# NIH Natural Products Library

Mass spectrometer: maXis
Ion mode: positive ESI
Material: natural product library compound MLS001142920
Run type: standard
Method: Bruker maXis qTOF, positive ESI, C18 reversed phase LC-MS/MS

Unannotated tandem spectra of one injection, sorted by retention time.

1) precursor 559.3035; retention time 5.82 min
> 139.0698: 44
> 151.9621: 46
> 177.0297: 85
> 289.1550: 127
> 290.1562: 53
> 291.1474: 999
> 292.1491: 311
> 293.1404: 60
> 294.2135: 47
> 450.8283: 46

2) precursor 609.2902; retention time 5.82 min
> 134.9972: 345
> 241.1511: 310
> 289.1600: 548
> 291.1493: 999
> 292.0632: 318
> 298.9092: 318
> 429.1457: 477
> 472.3400: 345
> 505.2901: 318
> 607.4064: 318

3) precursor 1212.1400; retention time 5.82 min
> 221.1034: 83
> 233.0914: 93
> 289.1519: 353
> 291.1479: 999
> 292.1473: 494
> 293.1493: 107
> 297.1500: 83
> 486.1079: 87
> 610.7564: 85
> 636.7072: 87

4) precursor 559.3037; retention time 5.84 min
> 141.9504: 85
> 233.0909: 179
> 265.1905: 112
> 289.1549: 294
> 290.1584: 92
> 291.1470: 999
> 291.1905: 102
> 292.1511: 273
> 305.0066: 89
> 536.0558: 121

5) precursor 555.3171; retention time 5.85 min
> 119.8998: 190
> 131.0535: 214
> 261.0226: 180
> 267.8549: 210
> 287.2024: 229
> 289.1539: 380
> 291.1443: 999
> 307.1585: 175
> 307.1830: 180
> 410.7842: 175

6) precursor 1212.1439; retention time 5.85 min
> 250.1914: 338
> 281.0831: 338
> 289.1569: 688
> 291.1471: 999
> 292.1505: 439
> 293.1445: 324
> 296.0873: 324
> 433.1752: 317
> 793.5635: 351
> 827.1713: 385

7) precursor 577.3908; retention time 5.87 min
> 234.8659: 299
> 240.9103: 219
> 323.1566: 213
> 328.8452: 268
> 358.9073: 207
> 374.1869: 299
> 544.8149: 299
> 552.1377: 219
> 575.4313: 280
> 577.3882: 999

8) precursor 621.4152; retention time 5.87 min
> 130.1597: 461
> 176.1224: 538
> 231.9347: 593
> 251.0928: 582
> 289.1083: 483
> 334.2232: 461
> 357.1523: 494
> 393.1834: 494
> 515.1857: 527
> 621.4211: 999

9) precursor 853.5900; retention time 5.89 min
> 164.9144: 246
> 209.1216: 267
> 226.9513: 230
> 299.9393: 256
> 311.9247: 251
> 372.1492: 230
> 385.1893: 277
> 443.5182: 220
> 620.1880: 282
> 853.5844: 999

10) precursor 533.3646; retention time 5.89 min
> 201.1176: 437
> 206.0418: 384
> 300.8707: 366
> 319.9303: 401
> 420.3069: 392
> 423.6881: 357
> 427.8607: 357
> 447.7913: 401
> 449.3341: 562
> 533.3603: 999

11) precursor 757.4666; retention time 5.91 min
> 175.9561: 793
> 185.0741: 672
> 215.0869: 999
> 265.9756: 724
> 391.9846: 947
> 392.8835: 758
> 420.9476: 793
> 491.2781: 913
> 505.0758: 706
> 591.6372: 879

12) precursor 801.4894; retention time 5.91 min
> 229.1424: 208
> 264.9250: 203
> 347.8850: 265
> 360.8670: 222
> 494.9288: 208
> 503.9180: 208
> 605.1526: 208
> 661.2317: 275
> 770.2512: 261
> 801.4910: 999

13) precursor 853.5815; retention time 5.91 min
> 107.9624: 230
> 235.9776: 284
> 244.0623: 220
> 334.9586: 255
> 368.8697: 196
> 613.9977: 191
> 662.8961: 196
> 693.0661: 235
> 764.8585: 191
> 853.5768: 999

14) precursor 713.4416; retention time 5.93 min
> 155.0645: 70
> 185.0955: 65
> 244.1293: 64
> 250.1822: 81
> 287.1725: 68
> 297.2806: 71
> 435.2368: 68
> 549.2047: 64
> 681.5762: 68
> 713.4417: 999

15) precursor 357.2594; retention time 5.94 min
> 174.9148: 282
> 278.9186: 374
> 357.2621: 999

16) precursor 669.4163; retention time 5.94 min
> 140.0834: 61
> 183.9846: 83
> 214.1160: 69
> 275.8556: 69
> 322.1572: 62
> 331.1737: 61
> 340.1769: 62
> 377.9230: 66
> 594.7590: 64
> 669.4168: 999

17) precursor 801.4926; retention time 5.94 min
> 128.9497: 474
> 161.1001: 494
> 216.9298: 546
> 243.9348: 608
> 290.8742: 536
> 317.9504: 422
> 346.9724: 433
> 435.2409: 463
> 505.2368: 443
> 801.5042: 999

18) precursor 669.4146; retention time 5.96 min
> 155.0686: 52
> 175.0358: 58
> 186.0850: 59
> 224.9168: 59
> 243.1165: 70
> 271.1537: 101
> 294.0873: 64
> 325.8634: 65
> 435.2194: 95
> 669.4181: 999

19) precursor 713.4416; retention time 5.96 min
> 143.0315: 316
> 205.1370: 381
> 239.9597: 323
> 332.2212: 244
> 465.1783: 208
> 516.8946: 230
> 590.8094: 309
> 621.2885: 216
> 706.5920: 237
> 713.4481: 999

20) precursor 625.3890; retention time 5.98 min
> 155.0664: 84
> 156.0805: 72
> 175.0489: 82
> 245.1080: 74
> 331.1916: 72
> 371.1628: 85
> 375.2102: 163
> 479.1862: 69
> 583.7335: 81
> 625.3936: 999

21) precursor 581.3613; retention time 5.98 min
> 127.0381: 51
> 142.0585: 68
> 171.0639: 67
> 261.1127: 61
> 262.1107: 50
> 266.8689: 54
> 451.0524: 52
> 509.2687: 49
> 525.2859: 63
> 581.3633: 999

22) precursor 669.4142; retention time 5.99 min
> 175.0305: 350
> 191.1339: 356
> 407.1858: 274
> 428.8572: 204
> 463.2699: 261
> 470.8359: 210
> 489.8143: 299
> 490.8191: 235
> 643.7325: 331
> 669.4235: 999

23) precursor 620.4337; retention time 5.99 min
> 188.0699: 961
> 233.1851: 845
> 245.1174: 845
> 326.8485: 730
> 350.8907: 711
> 371.1436: 768
> 391.1966: 807
> 417.8414: 787
> 475.1385: 711
> 588.7985: 999

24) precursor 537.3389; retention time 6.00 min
> 111.0427: 147
> 152.8763: 77
> 184.1028: 79
> 198.0890: 67
> 246.8593: 67
> 272.1610: 82
> 287.1690: 88
> 394.3326: 71
> 398.9664: 68
> 537.3386: 999

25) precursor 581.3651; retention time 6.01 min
> 149.0176: 154
> 200.1026: 154
> 215.1072: 161
> 236.2772: 154
> 271.1519: 158
> 314.9090: 161
> 437.2528: 204
> 472.0202: 168
> 578.4035: 165
> 581.3609: 999

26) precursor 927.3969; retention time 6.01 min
> 188.0891: 227
> 371.1579: 500
> 454.9498: 236
> 464.2006: 490
> 465.2132: 999
> 647.0193: 231
> 678.9911: 254
> 922.9965: 305
> 923.1563: 305
> 924.0293: 389

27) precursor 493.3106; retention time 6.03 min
> 170.0881: 105
> 203.0727: 149
> 230.1075: 132
> 234.1832: 115
> 348.1561: 129
> 365.1052: 105
> 367.1401: 103
> 378.7980: 115
> 437.1925: 105
> 493.3115: 999

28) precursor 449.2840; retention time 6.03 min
> 200.0914: 215
> 204.0268: 149
> 215.1015: 188
> 236.9815: 165
> 276.1135: 165
> 287.9893: 184
> 302.7655: 184
> 351.1545: 180
> 387.1409: 153
> 449.2862: 999

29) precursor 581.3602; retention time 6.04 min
> 239.0573: 454
> 249.1098: 474
> 291.1730: 363
> 312.1145: 515
> 358.1273: 373
> 371.1661: 373
> 378.0623: 424
> 441.1237: 464
> 494.9952: 363
> 581.3665: 999

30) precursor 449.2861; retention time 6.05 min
> 107.9707: 159
> 139.9539: 159
> 171.0719: 170
> 217.0266: 163
> 298.9301: 159
> 348.1264: 174
> 366.1493: 156
> 419.1859: 387
> 447.2018: 159
> 449.2903: 999

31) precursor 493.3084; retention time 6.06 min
> 185.1365: 345
> 235.0068: 345
> 279.9933: 330
> 284.8903: 448
> 321.1597: 375
> 382.2064: 367
> 406.1707: 323
> 412.1573: 323
> 419.1646: 330
> 493.3093: 999

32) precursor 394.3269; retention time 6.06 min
> 258.9978: 999
> 268.2690: 782
> 283.1192: 782
> 309.2133: 782
> 325.2316: 804
> 353.1316: 652
> 357.0697: 956

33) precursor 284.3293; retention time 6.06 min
> 108.9657: 739
> 116.9629: 337
> 201.1176: 206
> 226.2472: 326
> 258.0281: 369
> 284.3281: 999

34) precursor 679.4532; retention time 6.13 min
> 158.9621: 451
> 283.0985: 460
> 311.9239: 495
> 357.1742: 354
> 371.1545: 424
> 372.1634: 760
> 519.1269: 380
> 600.7869: 336
> 648.3604: 398
> 679.4601: 999

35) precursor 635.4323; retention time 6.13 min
> 134.9970: 209
> 146.9880: 288
> 149.0635: 214
> 169.9799: 239
> 324.8648: 199
> 365.1627: 209
> 371.1754: 447
> 428.8813: 199
> 617.5079: 204
> 635.4341: 999

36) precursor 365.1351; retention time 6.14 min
> 129.0650: 818
> 134.0598: 836
> 147.1186: 999
> 192.9513: 91
> 232.0980: 799
> 233.0420: 509
> 240.7246: 164
> 327.2009: 781
> 345.2019: 545

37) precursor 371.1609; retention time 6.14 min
> 100.1072: 393
> 123.1204: 410
> 126.9662: 324
> 142.1573: 999
> 143.1623: 324
> 200.0207: 376
> 202.1771: 401
> 244.0121: 384
> 324.3365: 811
> 371.1630: 965

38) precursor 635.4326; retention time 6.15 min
> 253.1371: 278
> 265.9655: 357
> 366.9031: 350
> 371.1628: 321
> 381.7354: 357
> 403.2310: 278
> 500.0820: 314
> 524.1502: 293
> 569.3199: 335
> 635.4359: 999

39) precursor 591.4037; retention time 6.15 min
> 258.9012: 154
> 293.1763: 138
> 344.8654: 158
> 371.1866: 204
> 372.1660: 154
> 377.1180: 181
> 546.3528: 138
> 561.7139: 154
> 589.6095: 219
> 591.4125: 999

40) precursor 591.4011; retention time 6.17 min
> 177.0320: 269
> 220.9228: 269
> 226.9540: 379
> 252.9852: 413
> 317.0102: 303
> 371.1605: 469
> 444.8052: 276
> 489.3384: 351
> 558.0972: 289
> 591.3992: 999

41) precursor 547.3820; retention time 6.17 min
> 121.1036: 162
> 202.1319: 138
> 253.0897: 138
> 267.1517: 230
> 290.1648: 190
> 419.2337: 162
> 453.1385: 226
> 460.7883: 194
> 538.1082: 271
> 547.3841: 999

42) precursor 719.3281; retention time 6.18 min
> 241.8934: 301
> 243.1084: 212
> 257.2834: 240
> 357.1450: 246
> 369.1483: 212
> 371.1619: 999
> 423.4704: 251
> 505.0528: 218
> 604.1437: 240
> 719.3228: 307

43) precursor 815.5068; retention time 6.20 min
> 156.0722: 467
> 238.9371: 445
> 457.1514: 434
> 512.8164: 413
> 587.0948: 434
> 619.1456: 500
> 706.6765: 521
> 728.0953: 478
> 753.2768: 456
> 815.5149: 999

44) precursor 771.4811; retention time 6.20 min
> 111.0469: 999
> 318.9269: 684
> 346.8239: 701
> 371.1522: 894
> 385.1577: 771
> 507.3189: 859
> 601.1440: 701
> 703.4052: 701
> 745.0998: 876
> 768.2469: 684

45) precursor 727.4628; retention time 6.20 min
> 273.1777: 213
> 338.9554: 300
> 376.8633: 213
> 398.8828: 213
> 479.2821: 240
> 522.1068: 306
> 618.1520: 251
> 715.6624: 344
> 724.4747: 289
> 727.4644: 999

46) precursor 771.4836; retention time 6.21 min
> 156.0809: 371
> 173.1084: 268
> 177.1223: 273
> 214.1188: 300
> 226.9542: 497
> 345.1876: 273
> 371.1624: 382
> 395.2619: 268
> 460.8101: 306
> 771.4885: 999

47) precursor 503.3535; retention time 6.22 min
> 98.9695: 692
> 129.0720: 704
> 160.0760: 538
> 174.0655: 589
> 190.0678: 833
> 283.2631: 653
> 354.2656: 666
> 438.1835: 551
> 481.1446: 563
> 503.3487: 999

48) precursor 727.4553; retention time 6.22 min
> 129.9848: 206
> 155.0619: 193
> 215.0839: 188
> 288.1479: 197
> 366.1339: 184
> 371.1569: 307
> 390.1778: 202
> 413.1072: 184
> 546.1583: 289
> 727.4616: 999

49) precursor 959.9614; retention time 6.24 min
> 207.9489: 377
> 235.0368: 438
> 371.1704: 999
> 423.1352: 456
> 505.1205: 403
> 515.1902: 464
> 654.6816: 350
> 715.8972: 517
> 720.0250: 350
> 877.2390: 394

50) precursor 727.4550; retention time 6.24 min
> 205.1542: 130
> 216.0980: 130
> 234.9087: 117
> 339.8686: 136
> 371.1689: 130
> 380.1977: 136
> 463.2702: 157
> 464.2732: 133
> 641.3782: 200
> 727.4642: 999

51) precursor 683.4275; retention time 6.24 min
> 127.0472: 132
> 226.9633: 127
> 257.1413: 127
> 287.1792: 124
> 400.1800: 141
> 400.8133: 168
> 573.0836: 163
> 597.3369: 251
> 680.4656: 257
> 683.4288: 999

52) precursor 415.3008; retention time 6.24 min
> 162.1071: 184
> 168.9904: 195
> 171.0328: 230
> 220.9349: 200
> 234.9605: 133
> 287.8778: 225
> 351.1744: 138
> 357.1750: 195
> 371.1668: 190
> 415.2973: 999

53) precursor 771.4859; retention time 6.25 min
> 226.9483: 765
> 240.9227: 749
> 308.2306: 624
> 371.1860: 609
> 377.9192: 609
> 431.1275: 546
> 457.2368: 765
> 537.1905: 562
> 690.1977: 671
> 771.4802: 999

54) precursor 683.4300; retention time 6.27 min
> 130.0189: 86
> 199.0959: 92
> 215.0851: 126
> 409.1844: 95
> 419.1638: 84
> 512.3119: 97
> 575.0910: 101
> 597.3169: 160
> 680.4541: 130
> 683.4346: 999

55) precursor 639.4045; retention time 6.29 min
> 156.9587: 102
> 168.0705: 86
> 171.0636: 90
> 196.1413: 86
> 243.1179: 92
> 271.1584: 86
> 301.1456: 139
> 376.8210: 90
> 553.2833: 120
> 639.4058: 999

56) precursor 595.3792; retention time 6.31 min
> 155.0644: 79
> 157.1435: 81
> 183.0995: 63
> 185.0822: 61
> 234.0796: 72
> 259.1258: 56
> 331.1967: 63
> 371.1671: 84
> 524.2922: 57
> 595.3799: 999

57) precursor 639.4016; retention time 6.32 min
> 158.9599: 216
> 185.8900: 180
> 279.9798: 185
> 301.1413: 252
> 363.1010: 198
> 371.1609: 185
> 397.1437: 189
> 409.1764: 203
> 515.7685: 185
> 639.4055: 999

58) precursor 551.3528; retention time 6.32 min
> 111.0410: 102
> 139.0745: 80
> 199.0934: 134
> 215.1043: 83
> 218.0745: 81
> 359.0505: 83
> 464.0500: 85
> 465.2482: 193
> 549.3630: 97
> 551.3589: 999

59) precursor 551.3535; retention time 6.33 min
> 117.9572: 103
> 156.0733: 170
> 199.0939: 176
> 215.0809: 97
> 216.0909: 99
> 256.8943: 119
> 330.2759: 99
> 466.2736: 99
> 467.2540: 113
> 551.3524: 999

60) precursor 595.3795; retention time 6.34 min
> 109.0633: 212
> 124.0765: 165
> 126.0597: 250
> 134.9996: 178
> 218.0627: 178
> 332.1922: 165
> 366.7854: 169
> 419.1730: 195
> 469.2740: 182
> 595.3834: 999

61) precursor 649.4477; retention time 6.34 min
> 161.0647: 103
> 192.9378: 84
> 280.9331: 103
> 347.2207: 117
> 372.1605: 87
> 380.8731: 106
> 565.1161: 96
> 617.3903: 106
> 624.6367: 91
> 649.4453: 999

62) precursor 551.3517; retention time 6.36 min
> 115.9587: 246
> 119.9522: 162
> 135.1130: 162
> 155.0669: 285
> 156.0798: 172
> 164.1280: 162
> 179.1465: 190
> 465.2515: 204
> 466.2567: 208
> 551.3569: 999

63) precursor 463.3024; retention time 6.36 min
> 128.9590: 146
> 188.0673: 176
> 208.0005: 161
> 259.9243: 202
> 265.2491: 157
> 276.1996: 165
> 338.1738: 198
> 383.1685: 176
> 384.1624: 150
> 463.3030: 999

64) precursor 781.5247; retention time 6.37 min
> 162.8683: 310
> 226.9453: 241
> 254.2153: 241
> 288.9257: 324
> 313.2055: 248
> 333.1725: 296
> 357.1449: 248
> 467.8783: 289
> 571.7455: 344
> 781.5316: 999

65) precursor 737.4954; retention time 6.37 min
> 232.8875: 93
> 254.9203: 97
> 276.9406: 91
> 325.2172: 100
> 363.3402: 102
> 441.9393: 97
> 516.3746: 102
> 570.8322: 106
> 734.5439: 87
> 737.5022: 999

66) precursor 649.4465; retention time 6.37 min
> 123.0764: 393
> 226.9543: 359
> 254.9680: 376
> 323.2711: 470
> 362.9040: 333
> 384.3850: 359
> 399.7621: 307
> 620.0888: 401
> 646.6248: 316
> 649.4410: 999

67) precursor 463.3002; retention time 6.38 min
> 111.0490: 817
> 147.1213: 799
> 191.1148: 781
> 205.0830: 944
> 232.1713: 872
> 258.9978: 763
> 367.1783: 999
> 419.2018: 835
> 424.7750: 745
> 426.1703: 799

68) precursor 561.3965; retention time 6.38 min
> 163.9725: 67
> 332.1851: 81
> 342.8473: 93
> 364.8974: 70
> 371.1604: 107
> 447.9513: 70
> 496.8164: 70
> 516.5963: 81
> 523.1811: 98
> 561.3969: 999

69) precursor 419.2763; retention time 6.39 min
> 171.0693: 227
> 199.1503: 63
> 293.1155: 153
> 333.1748: 51
> 347.3025: 172
> 357.3368: 157
> 374.2909: 145
> 413.7104: 74
> 417.2399: 94
> 419.2787: 999

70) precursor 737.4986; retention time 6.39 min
> 134.9973: 159
> 212.1981: 152
> 294.3196: 170
> 373.8598: 149
> 388.1756: 184
> 393.3098: 145
> 446.2216: 166
> 730.4771: 156
> 735.4937: 174
> 737.5020: 999

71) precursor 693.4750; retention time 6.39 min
> 133.9817: 156
> 170.1152: 128
> 301.1538: 154
> 307.0891: 137
> 359.3563: 148
> 371.1578: 276
> 372.1697: 145
> 429.2575: 126
> 493.2787: 148
> 693.4768: 999

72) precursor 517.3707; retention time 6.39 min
> 129.9872: 133
> 232.0894: 103
> 277.0073: 109
> 289.1422: 120
> 350.1979: 150
> 371.1516: 101
> 371.1823: 103
> 423.1475: 133
> 503.3687: 98
> 517.3740: 999

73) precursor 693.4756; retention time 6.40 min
> 146.0921: 99
> 179.1864: 65
> 222.9035: 57
> 259.2379: 54
> 283.9267: 58
> 307.7274: 58
> 371.1700: 100
> 662.6907: 58
> 673.7471: 60
> 693.4775: 999

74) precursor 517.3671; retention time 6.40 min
> 213.1122: 98
> 215.0955: 76
> 250.1789: 63
> 314.0688: 107
> 322.8559: 76
> 349.1907: 118
> 371.1580: 113
> 373.1517: 81
> 413.2689: 72
> 517.3720: 999

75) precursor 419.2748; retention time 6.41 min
> 112.0496: 325
> 155.0024: 226
> 222.9808: 261
> 266.0794: 250
> 297.2873: 232
> 356.8964: 366
> 359.1485: 238
> 365.1290: 215
> 415.3958: 232
> 419.2804: 999

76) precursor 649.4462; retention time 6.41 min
> 134.0185: 73
> 349.0663: 74
> 371.1588: 66
> 477.1407: 71
> 480.7822: 73
> 526.2307: 64
> 591.3803: 76
> 610.8549: 74
> 631.3049: 86
> 649.4497: 999

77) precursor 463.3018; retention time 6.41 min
> 156.0648: 630
> 178.0107: 547
> 222.9757: 534
> 248.0898: 684
> 292.9620: 534
> 383.1565: 835
> 385.2945: 616
> 401.1837: 588
> 437.1861: 753
> 463.3035: 999

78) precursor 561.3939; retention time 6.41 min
> 210.9964: 224
> 221.9151: 304
> 242.9193: 456
> 371.1548: 208
> 373.1671: 248
> 407.8045: 200
> 423.1717: 296
> 458.8467: 416
> 523.7726: 376
> 561.3990: 999

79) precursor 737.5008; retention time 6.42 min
> 314.8383: 449
> 315.1986: 408
> 362.8696: 459
> 372.1719: 449
> 374.1712: 489
> 388.2497: 428
> 389.0345: 408
> 573.2738: 469
> 727.6872: 469
> 737.4969: 999

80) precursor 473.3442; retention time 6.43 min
> 116.0518: 125
> 173.1107: 157
> 188.0916: 150
> 236.0322: 135
> 322.8413: 125
> 323.7861: 103
> 348.3709: 113
> 398.2546: 119
> 470.7232: 122
> 473.3464: 999

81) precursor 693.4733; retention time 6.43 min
> 211.8413: 215
> 235.1338: 215
> 238.8630: 224
> 322.2014: 197
> 332.8922: 193
> 371.1743: 202
> 376.2682: 220
> 407.8403: 224
> 412.9448: 193
> 693.4805: 999

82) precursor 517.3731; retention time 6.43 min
> 150.9797: 330
> 157.0683: 287
> 249.1094: 313
> 345.2315: 365
> 346.2122: 321
> 386.0132: 382
> 433.1210: 356
> 503.2874: 469
> 515.2888: 287
> 517.3709: 999

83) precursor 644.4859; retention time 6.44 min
> 113.1350: 517
> 128.1486: 394
> 288.9251: 377
> 356.1144: 377
> 371.1654: 999
> 372.1408: 412
> 450.2745: 517
> 576.3940: 377
> 624.1385: 447
> 642.4650: 456

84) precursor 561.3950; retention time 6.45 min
> 158.9747: 80
> 269.2343: 94
> 293.1763: 68
> 375.1301: 76
> 399.4510: 99
> 429.9084: 62
> 461.1641: 76
> 497.0157: 79
> 552.9556: 71
> 561.3930: 999

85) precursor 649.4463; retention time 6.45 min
> 128.9474: 223
> 242.2711: 200
> 300.9012: 177
> 344.9172: 177
> 371.1707: 304
> 384.8176: 245
> 385.8998: 213
> 584.8443: 250
> 599.4318: 209
> 649.4467: 999

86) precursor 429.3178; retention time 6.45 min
> 203.1404: 245
> 220.1187: 193
> 242.9531: 309
> 299.1085: 193
> 311.2997: 509
> 312.2993: 200
> 324.3414: 232
> 372.1485: 232
> 413.8108: 200
> 429.3197: 999

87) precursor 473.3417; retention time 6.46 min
> 106.0659: 517
> 124.0829: 474
> 156.0696: 390
> 171.1002: 237
> 275.0392: 347
> 339.1382: 245
> 372.0986: 339
> 457.3302: 313
> 471.1119: 288
> 473.3416: 999

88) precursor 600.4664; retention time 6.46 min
> 162.9391: 666
> 197.0145: 833
> 316.1884: 649
> 376.1909: 616
> 390.1891: 782
> 441.3738: 782
> 517.3691: 733
> 518.3701: 733
> 574.9948: 999
> 598.3873: 949

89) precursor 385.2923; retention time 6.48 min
> 160.1061: 182
> 160.9080: 262
> 161.0671: 676
> 235.8641: 383
> 269.1822: 272
> 324.3128: 353
> 338.3508: 333
> 343.9348: 545
> 383.2108: 232
> 385.2948: 999

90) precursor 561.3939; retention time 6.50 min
> 129.9916: 180
> 132.9813: 156
> 283.1023: 183
> 357.8709: 152
> 393.2147: 146
> 413.2607: 139
> 434.8047: 135
> 485.3228: 146
> 518.3616: 152
> 561.3999: 999

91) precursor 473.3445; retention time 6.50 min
> 115.9704: 127
> 123.1117: 84
> 225.8849: 118
> 240.8576: 84
> 279.0547: 105
> 289.6905: 90
> 360.1676: 84
> 416.1263: 97
> 466.8883: 88
> 473.3449: 999

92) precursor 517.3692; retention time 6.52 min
> 135.0018: 84
> 151.9890: 109
> 187.1348: 74
> 206.9109: 74
> 250.1851: 76
> 301.0326: 101
> 339.1201: 103
> 429.3105: 74
> 485.3884: 93
> 517.3674: 999

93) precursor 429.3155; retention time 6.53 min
> 233.0331: 106
> 311.2964: 191
> 311.3270: 133
> 312.2970: 216
> 347.2650: 83
> 350.8422: 123
> 355.2175: 121
> 367.3152: 88
> 386.9408: 101
> 429.3169: 999

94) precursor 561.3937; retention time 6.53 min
> 184.8899: 382
> 200.1475: 617
> 283.7891: 431
> 285.0411: 401
> 288.9185: 372
> 497.1314: 382
> 518.3161: 382
> 525.3542: 372
> 559.3441: 431
> 561.3962: 999

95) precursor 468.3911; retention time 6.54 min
> 111.1118: 790
> 158.9573: 580
> 161.0570: 596
> 162.9367: 693
> 246.1654: 709
> 339.2338: 999
> 372.1679: 774
> 384.2051: 612
> 412.3629: 612
> 465.2338: 757

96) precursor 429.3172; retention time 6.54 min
> 117.0704: 59
> 131.0831: 62
> 132.9767: 69
> 185.1308: 59
> 281.0397: 72
> 311.2913: 102
> 312.2971: 88
> 348.4120: 62
> 360.7608: 66
> 429.3179: 999

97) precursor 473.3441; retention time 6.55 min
> 178.9306: 155
> 189.0757: 163
> 224.1324: 136
> 278.1145: 174
> 295.2180: 182
> 304.9857: 174
> 334.3321: 151
> 340.1472: 148
> 412.0154: 242
> 473.3444: 999

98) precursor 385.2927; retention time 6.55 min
> 98.0883: 432
> 153.0608: 288
> 269.2444: 288
> 315.1914: 271
> 321.2877: 415
> 323.1133: 356
> 324.3379: 415
> 382.3192: 288
> 383.3551: 279
> 385.2955: 999

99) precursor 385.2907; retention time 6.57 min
> 107.0852: 97
> 135.0296: 104
> 175.0779: 92
> 199.0088: 51
> 223.1858: 77
> 324.3202: 87
> 385.2928: 999

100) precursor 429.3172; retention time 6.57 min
> 107.9685: 104
> 109.1048: 125
> 218.1243: 99
> 251.2030: 119
> 295.9846: 107
> 311.2920: 155
> 312.2443: 130
> 325.8884: 102
> 402.9716: 109
> 429.3213: 999
